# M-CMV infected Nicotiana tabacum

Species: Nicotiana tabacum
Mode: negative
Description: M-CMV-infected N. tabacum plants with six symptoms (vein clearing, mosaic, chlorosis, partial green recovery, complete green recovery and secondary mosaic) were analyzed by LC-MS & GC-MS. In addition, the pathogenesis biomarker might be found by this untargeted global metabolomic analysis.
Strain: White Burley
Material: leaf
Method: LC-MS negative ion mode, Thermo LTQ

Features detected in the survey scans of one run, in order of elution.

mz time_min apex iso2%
911.7 5.89 1.7e3 -
80.9 5.89 1.4e3 -
785.6 5.89 1.1e3 -
369.5 5.90 4.7e3 -
464.9 5.90 4.3e3 -
805.3 5.90 3.8e3 -
144.3 5.90 3.4e3 -
537.5 5.90 3.0e3 -
655.8 5.90 2.3e3 -
409.0 5.90 2.1e3 -
298.4 5.90 1.8e3 -
972.7 5.90 1.7e3 -
869.4 5.90 1.3e3 -
375.9 5.90 1.1e3 -
766.9 5.91 2.8e3 -
567.6 5.91 1.7e3 -
824.6 5.91 1.5e3 -
108.0 5.91 1.4e3 -
337.5 5.91 8.9e2 -
507.7 5.92 3.7e3 -
819.0 5.92 3.0e3 -
278.4 5.92 2.8e3 -
313.3 5.92 2.7e3 -
338.5 5.92 2.3e3 -
935.2 5.92 2.3e3 -
499.6 5.92 1.7e3 -
786.6 5.92 1.6e3 -
536.6 5.92 1.3e3 -
770.8 5.92 2.5e3 -
355.3 5.92 2.5e3 -
804.7 5.92 2.5e3 -
371.5 5.92 1.4e3 -
995.6 5.92 1.3e3 -
694.7 5.92 1.2e3 -
668.7 5.93 4.2e3 -
554.9 5.93 3.8e3 -
539.5 5.93 1.6e3 -
700.6 5.93 1.5e3 -
711.6 5.94 4.5e3 -
734.7 5.94 2.4e3 -
943.0 5.94 2.0e3 -
386.6 5.94 1.8e3 -
372.5 5.94 1.8e3 -
209.2 5.94 1.0e3 -
954.7 5.94 1.0e3 -
473.0 5.94 7.5e2 -
352.5 5.94 5.4e3 -
527.6 5.94 4.4e3 -
693.5 5.94 2.9e3 -
175.1 5.94 2.5e3 -
540.6 5.94 1.9e3 -
265.3 5.94 1.7e3 -
931.3 5.94 1.6e3 -
889.3 5.94 1.6e3 -
365.4 5.94 1.3e3 -
494.5 5.95 3.9e3 -
741.9 5.95 1.7e3 -
410.8 5.95 1.5e3 -
754.3 5.95 1.5e3 -
211.1 5.95 1.5e3 -
546.9 5.95 1.2e3 -
944.6 5.95 1.2e3 -
727.6 5.95 1.2e3 -
195.1 5.95 9.0e2 -
901.6 5.95 8.4e2 -
409.6 5.96 3.1e3 -
780.7 5.96 3.1e3 -
750.7 5.96 3.1e3 -
174.1 5.96 2.5e3 -
425.5 5.96 2.2e3 -
859.6 5.96 1.9e3 -
729.7 5.96 1.9e3 -
553.4 5.96 1.9e3 -
740.7 5.96 1.2e3 -
328.7 5.97 2.6e3 -
220.3 5.97 1.1e3 -
235.2 5.97 1.0e3 -
231.1 5.97 8.2e2 -
581.5 5.97 4.1e3 -
613.4 5.97 3.3e3 -
542.5 5.97 3.2e3 -
836.9 5.97 1.3e3 -
224.2 5.97 1.2e3 -
890.3 5.97 1.1e3 -
856.1 5.97 8.7e2 -
154.2 5.97 8.6e2 -
183.2 5.98 5.7e3 -
779.7 5.98 5.4e3 -
597.5 5.98 2.0e3 -
294.3 5.98 1.8e3 -
439.5 5.98 1.1e3 -
878.9 5.98 1.1e3 -
207.1 5.98 1.0e3 -
858.2 5.98 9.7e2 -
980.7 5.98 8.5e2 -
243.1 5.99 2.9e3 -
740.6 5.99 1.8e3 -
810.6 5.99 1.7e3 -
193.1 5.99 1.4e3 -
376.3 5.99 1.1e3 -
312.6 5.99 1.1e3 -
212.2 5.99 8.3e2 -
351.3 5.99 8.0e2 -
967.0 6.00 4.0e3 -
392.4 6.00 3.7e3 -
668.9 6.00 3.2e3 -
563.7 6.00 3.1e3 -
860.8 6.00 2.7e3 -
502.6 6.00 1.8e3 -
808.6 6.00 1.6e3 -
132.1 6.00 1.5e3 -
812.8 6.00 1.4e3 -
958.6 6.00 1.2e3 -
241.3 6.00 4.7e3 -
356.7 6.00 4.6e3 -
498.6 6.00 2.2e3 -
788.5 6.00 2.0e3 -
382.8 6.00 2.0e3 -
943.4 6.00 1.8e3 -
534.6 6.00 1.7e3 -
932.6 6.00 1.5e3 -
681.4 6.00 1.4e3 -
361.5 6.00 1.4e3 -
984.3 6.00 1.1e3 -
633.4 6.00 9.6e2 -
315.2 6.01 4.3e3 -
769.5 6.01 2.5e3 -
853.8 6.01 1.9e3 -
226.2 6.01 1.9e3 -
575.4 6.01 1.4e3 -
888.6 6.01 1.2e3 -
887.5 6.01 1.1e3 -
501.5 6.02 3.9e3 -
804.9 6.02 2.0e3 -
889.6 6.02 1.6e3 -
515.4 6.02 1.3e3 -
830.9 6.03 4.7e3 -
547.6 6.03 1.6e3 -
485.4 6.03 1.5e3 -
267.3 6.03 1.4e3 -
823.1 6.03 1.1e3 -
929.5 6.04 3.8e3 -
148.1 6.04 2.3e3 -
225.2 6.04 1.6e3 -
796.6 6.04 1.5e3 -
848.7 6.04 1.5e3 -
849.9 6.04 1.4e3 -
903.6 6.04 1.0e3 -
799.6 6.04 1.0e3 -
862.7 6.04 4.5e3 -
461.5 6.04 3.9e3 -
953.5 6.04 2.4e3 -
928.7 6.04 2.1e3 -
425.6 6.04 2.1e3 -
865.8 6.04 1.6e3 -
538.6 6.04 1.5e3 -
535.0 6.04 1.4e3 -
828.3 6.04 1.1e3 -
301.4 6.04 1.0e3 -
240.3 6.04 9.4e2 -
423.5 6.05 5.6e3 -
437.5 6.05 4.0e3 -
432.6 6.05 3.6e3 -
464.5 6.05 2.8e3 -
484.8 6.05 2.1e3 -
521.6 6.05 1.3e3 -
951.0 6.05 1.2e3 -
963.7 6.05 9.8e2 -
203.1 6.05 6.4e2 -
371.4 6.06 5.5e3 -
707.4 6.06 3.7e3 -
197.2 6.06 1.8e3 -
804.7 6.06 1.5e3 -
771.5 6.06 1.2e3 -
852.9 6.06 1.2e3 -
681.7 6.06 1.1e3 -
451.6 6.06 1.0e3 -
997.2 6.06 9.4e2 -
610.8 6.06 9.0e2 -
915.5 6.06 2.7e3 -
505.2 6.06 2.7e3 -
250.4 6.06 2.6e3 -
298.4 6.06 2.3e3 -
421.1 6.06 1.7e3 -
985.6 6.06 1.3e3 -
108.0 6.06 1.2e3 -
323.5 6.06 1.2e3 -
778.6 6.07 5.6e3 -
172.4 6.07 5.4e3 -
407.2 6.07 4.7e3 -
917.6 6.07 2.5e3 -
424.6 6.07 2.3e3 -
855.6 6.07 2.1e3 -
801.9 6.07 2.0e3 -
536.7 6.07 1.4e3 -
904.1 6.07 1.1e3 -
428.5 6.07 1.1e3 -
632.9 6.07 1.1e3 -
421.8 6.07 8.4e2 -
350.6 6.08 3.1e3 -
